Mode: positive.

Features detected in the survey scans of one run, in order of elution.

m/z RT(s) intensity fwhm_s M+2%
771.160 270 7.1e1 4 -
577.121 270 6.6e1 3 -
111.025 270 3.5e1 8 -
611.127 270 5.3e1 3 -
374.211 270 3.9e1 3 -
801.163 271 8.2e1 4 -
186.958 271 2.8e1 5 -
111.985 271 1.7e1 8 -
112.019 271 1.6e1 3 -
403.138 271 3.0e1 2 -
591.150 271 1.9e1 4 -
127.045 272 2.8e1 6 -
289.071 272 1.4e1 3 -
279.163 272 6.4e1 5 -
336.177 272 3.7e1 3 -
279.158 273 8.1e1 4 -
637.135 273 2.0e1 4 -
235.182 273 2.0e1 5 -
531.988 273 3.5e1 3 -
604.240 274 6.3e1 4 -
307.088 274 2.9e1 7 -
639.144 274 1.6e1 4 -
141.962 275 3.6e1 6 -
483.100 275 2.2e1 2 -
480.199 275 1.6e1 4 -
577.114 276 6.9e1 5 -
302.193 276 3.7e1 3 -
787.139 276 3.2e1 6 -
581.119 276 3.2e1 5 -
158.005 276 3.2e1 3 -
577.122 277 7.9e1 7 -
342.202 277 6.8e1 3 -
363.130 277 6.4e1 4 -
370.228 277 4.8e1 3 -
356.210 277 4.5e1 3 -
163.134 278 6.9e1 4 -
113.969 278 5.7e1 23 -
141.966 278 3.8e1 5 -
566.118 278 2.4e1 5 -
369.112 278 2.0e1 3 -
102.019 278 1.4e1 11 -
561.103 279 1.3e1 3 -
543.156 279 5.4e1 2 -
596.139 279 5.2e1 4 -
137.061 279 3.5e1 2 -
111.021 279 2.9e1 4 -
112.023 280 1.5e1 4 -
346.195 280 6.4e1 3 -
147.046 281 5.1e1 3 -
207.064 281 1.4e1 4 -
446.681 281 2.3e1 3 -
788.153 281 1.5e1 2 -
431.098 282 6.5e1 3 -
500.013 282 4.7e1 3 -
1395.174 282 4.6e1 3 -
541.041 282 3.5e1 4 -
547.020 282 3.2e1 4 -
951.069 282 2.9e1 4 -
251.019 282 2.2e1 4 -
381.078 282 7.1e1 3 -
1408.136 282 6.3e1 3 -
962.071 283 6.7e1 3 -
1409.163 283 5.3e1 2 -
565.118 284 3.0e1 8 -
735.850 284 1.9e1 4 -
866.396 285 1.9e1 3 -
112.019 285 1.7e1 5 -
699.031 286 3.5e1 3 -
186.959 286 3.3e1 8 -
625.137 286 2.9e1 5 -
698.671 286 2.5e1 5 -
699.342 286 2.2e1 4 -
111.989 286 1.5e1 6 -
111.024 287 3.2e1 9 -
130.011 287 2.0e1 8 -
771.172 287 1.8e1 4 -
793.167 287 1.7e1 3 -
355.102 287 1.7e1 4 -
596.131 288 4.2e1 7 -
177.053 288 4.1e1 4 -
158.007 289 2.7e1 5 -
186.953 289 2.5e1 4 -
758.302 289 5.0e1 3 -
757.957 289 4.6e1 2 -
147.046 290 3.1e1 2 -
530.014 290 2.2e1 4 -
481.118 291 2.5e1 4 -
795.061 291 2.6e1 3 -
1462.266 291 2.5e1 3 -
497.594 291 2.3e1 4 -
804.677 291 1.7e1 4 -
1500.198 291 1.6e1 3 -
330.062 292 7.9e1 4 -
332.738 292 7.4e1 3 -
209.153 292 6.4e1 3 -
492.094 292 4.4e1 3 -
1756.328 292 7.1e1 4 -
332.367 292 6.0e1 2 -
933.194 292 3.4e1 4 -
363.054 292 2.7e1 3 -
